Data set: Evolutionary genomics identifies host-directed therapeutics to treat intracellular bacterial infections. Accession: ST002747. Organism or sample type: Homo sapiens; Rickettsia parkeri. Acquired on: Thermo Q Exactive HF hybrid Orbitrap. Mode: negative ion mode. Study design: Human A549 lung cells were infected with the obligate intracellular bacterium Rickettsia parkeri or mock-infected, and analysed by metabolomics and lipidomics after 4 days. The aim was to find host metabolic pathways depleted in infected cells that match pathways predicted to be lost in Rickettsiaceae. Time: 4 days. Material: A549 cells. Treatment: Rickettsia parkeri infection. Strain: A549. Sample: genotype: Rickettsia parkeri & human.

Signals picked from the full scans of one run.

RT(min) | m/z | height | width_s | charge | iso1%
11.00 | 111.0087 | 1.1e5 | 6 | - | -
11.01 | 126.9049 | 9.1e5 | 3 | - | -
11.01 | 78.9590 | 3.7e5 | 2 | - | -
11.02 | 61.9882 | 6.2e5 | 2 | - | -
11.06 | 90.9869 | 1.4e5 | 1 | - | -
11.06 | 61.9882 | 7.0e5 | 1 | - | -
11.07 | 78.9590 | 3.2e5 | 1 | - | -
11.08 | 89.0245 | 1.3e6 | 2 | - | -
11.09 | 61.9882 | 6.8e5 | 1 | - | -
11.09 | 87.0088 | 3.6e5 | 9 | - | -
11.11 | 61.9883 | 6.7e5 | 1 | - | -
11.13 | 78.9590 | 3.5e5 | 2 | - | -
11.14 | 126.9050 | 9.3e5 | 6 | - | -
11.15 | 61.9883 | 7.6e5 | 2 | - | -
11.15 | 78.9590 | 3.3e5 | 2 | - | -
11.19 | 61.9882 | 6.8e5 | 1 | - | -
11.19 | 78.9590 | 3.2e5 | 2 | - | -
11.20 | 90.9873 | 2.1e5 | 2 | - | -
11.21 | 126.9050 | 9.0e5 | 4 | - | -
11.21 | 146.9386 | 8.6e5 | 3 | - | -
11.21 | 124.0403 | 1.6e5 | 71 | - | -
11.21 | 117.0193 | 1.1e5 | 9 | - | -
11.22 | 87.0088 | 3.7e5 | 3 | - | -
11.22 | 78.9590 | 3.2e5 | 1 | - | -
11.23 | 91.0198 | 2.0e5 | 1 | - | -
11.23 | 126.9050 | 9.2e5 | 1 | - | -
11.23 | 61.9883 | 7.5e5 | 3 | - | -
11.24 | 78.9590 | 3.4e5 | 4 | - | -
11.25 | 126.9050 | 9.2e5 | 2 | - | -
11.25 | 146.9386 | 8.9e5 | 3 | - | -
11.25 | 61.9883 | 8.3e5 | 1 | - | -
11.26 | 87.0088 | 3.7e5 | 2 | - | -
11.28 | 90.9883 | 1.7e5 | 1 | - | -
11.29 | 126.9050 | 9.2e5 | 1 | - | -
11.29 | 61.9883 | 8.2e5 | 3 | - | -
11.29 | 90.9872 | 1.9e5 | 3 | - | -
11.30 | 78.9590 | 3.1e5 | 3 | - | -
11.31 | 126.9050 | 9.1e5 | 4 | - | -
11.33 | 61.9883 | 7.7e5 | 1 | - | -
11.35 | 87.0089 | 3.5e5 | 3 | - | -
11.36 | 61.9883 | 8.0e5 | 4 | - | -
11.36 | 87.0088 | 3.8e5 | 3 | - | -
11.38 | 78.9590 | 3.3e5 | 3 | - | -
11.39 | 78.9590 | 2.9e5 | 2 | - | -
11.40 | 91.0190 | 1.8e5 | 1 | - | -
11.41 | 90.9875 | 2.1e5 | 3 | - | -
11.43 | 126.9050 | 9.2e5 | 2 | - | -
11.43 | 146.9386 | 9.0e5 | 10 | - | -
11.43 | 61.9883 | 8.0e5 | 2 | - | -
11.44 | 87.0089 | 3.4e5 | 1 | - | -
11.44 | 78.9590 | 3.3e5 | 2 | - | -
11.44 | 102.9487 | 1.7e5 | 31 | - | -
11.45 | 78.9590 | 3.1e5 | 2 | - | -
11.48 | 61.9883 | 8.5e5 | 3 | - | -
11.49 | 126.9050 | 9.0e5 | 3 | - | -
11.49 | 78.9591 | 3.2e5 | 2 | - | -
11.50 | 61.9883 | 8.5e5 | 2 | - | -
11.52 | 126.9050 | 9.8e5 | 2 | - | -
11.52 | 146.9386 | 9.6e5 | 3 | - | -
11.52 | 87.0088 | 3.9e5 | 2 | - | -
11.52 | 78.9590 | 3.3e5 | 7 | - | -
11.52 | 102.9487 | 1.8e5 | 12 | - | -
11.54 | 87.0088 | 4.0e5 | 1 | - | -
11.55 | 126.9050 | 8.9e5 | 1 | - | -
11.56 | 146.9386 | 9.4e5 | 3 | - | -
11.57 | 126.9050 | 1.0e6 | 2 | - | -
11.57 | 61.9883 | 9.5e5 | 3 | - | -
11.57 | 87.0088 | 4.5e5 | 4 | - | -
11.58 | 132.8678 | 4.9e5 | 51 | - | -
11.60 | 126.9050 | 8.7e5 | 2 | - | -
11.60 | 146.9386 | 8.7e5 | 2 | - | -
11.61 | 61.9882 | 8.0e5 | 2 | - | -
11.65 | 61.9883 | 8.5e5 | 3 | - | -
11.68 | 87.0088 | 3.8e5 | 4 | - | -
11.68 | 78.9591 | 2.9e5 | 3 | - | -
11.70 | 126.9050 | 1.0e6 | 5 | - | -
11.70 | 146.9386 | 9.5e5 | 6 | - | -
11.70 | 61.9883 | 8.5e5 | 3 | - | -
11.70 | 87.0088 | 4.0e5 | 2 | - | -
11.72 | 61.9883 | 7.9e5 | 1 | - | -
11.75 | 61.9883 | 7.2e5 | 1 | - | -
11.76 | 126.9050 | 9.8e5 | 4 | - | -
11.77 | 61.9883 | 8.0e5 | 1 | - | -
11.77 | 78.9591 | 2.9e5 | 7 | - | -
11.78 | 146.9386 | 8.8e5 | 2 | - | -
11.80 | 87.0088 | 4.4e5 | 1 | - | -
11.81 | 146.9386 | 8.6e5 | 7 | - | -
11.83 | 61.9883 | 9.0e5 | 4 | - | -
11.83 | 78.9591 | 2.8e5 | 2 | - | -
11.86 | 126.9050 | 9.2e5 | 1 | - | -
11.87 | 78.9591 | 2.7e5 | 3 | - | -
11.87 | 126.9050 | 9.9e5 | 2 | - | -
11.89 | 61.9883 | 9.9e5 | 4 | - | -
11.89 | 87.0088 | 4.2e5 | 10 | - | -
11.89 | 78.9590 | 3.0e5 | 3 | - | -
11.92 | 126.9050 | 9.9e5 | 2 | - | -
11.93 | 89.0245 | 1.2e6 | 2 | - | -
11.94 | 132.8678 | 3.7e5 | 11 | - | -
11.94 | 126.9050 | 9.0e5 | 1 | - | -
11.94 | 61.9882 | 8.6e5 | 1 | - | -
11.96 | 78.9590 | 2.6e5 | 2 | - | -
11.98 | 78.9590 | 2.6e5 | 1 | - | -
11.98 | 90.9883 | 2.1e5 | 1 | - | -
11.98 | 91.0204 | 1.6e5 | 1 | - | -
12.00 | 78.9590 | 2.5e5 | 1 | - | -
